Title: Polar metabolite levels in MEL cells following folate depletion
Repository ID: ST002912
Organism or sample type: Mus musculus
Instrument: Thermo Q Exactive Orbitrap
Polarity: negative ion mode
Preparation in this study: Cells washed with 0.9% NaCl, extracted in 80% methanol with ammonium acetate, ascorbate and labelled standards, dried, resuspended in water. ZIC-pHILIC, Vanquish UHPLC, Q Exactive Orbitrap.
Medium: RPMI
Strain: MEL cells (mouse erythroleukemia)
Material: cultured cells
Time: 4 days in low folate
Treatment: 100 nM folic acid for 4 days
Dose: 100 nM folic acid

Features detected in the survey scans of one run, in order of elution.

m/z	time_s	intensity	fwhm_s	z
190.950	469	2.3e4	19	-
144.976	471	2.7e5	81	-
412.111	471	5.9e4	51	-
277.145	471	2.9e4	9	-
205.072	471	2.3e4	9	-
122.968	473	2.5e5	74	-
336.328	473	1.4e5	81	-
300.040	473	8.3e4	74	-
245.044	473	5.8e4	14	-
259.130	473	4.6e4	28	-
222.045	473	4.4e4	14	-
503.197	474	2.4e4	46	1
76.970	475	3.7e5	83	-
414.542	475	1.3e5	16	2
248.701	475	1.2e5	16	-
156.943	475	9.2e4	51	-
381.544	475	7.5e4	14	-
166.958	475	5.7e4	71	-
194.906	475	4.5e4	39	-
371.976	475	4.2e4	21	-
147.036	475	3.7e4	12	-
100.988	475	3.2e4	25	-
323.063	475	2.7e4	12	-
242.177	475	2.6e4	12	-
165.020	478	4.8e5	85	-
121.030	478	2.0e5	90	-
313.005	478	1.1e5	67	-
344.036	478	1.0e5	16	-
259.005	478	8.8e4	12	-
129.015	478	8.3e4	25	-
830.100	478	7.2e4	16	-
393.536	478	7.2e4	9	-
399.101	478	7.2e4	25	-
72.970	478	7.0e4	81	-
175.062	478	4.9e4	42	-
169.087	478	3.7e4	14	-
118.999	478	3.6e4	21	-
146.046	478	3.6e4	19	-
274.982	478	3.3e4	16	-
129.068	478	3.1e4	37	-
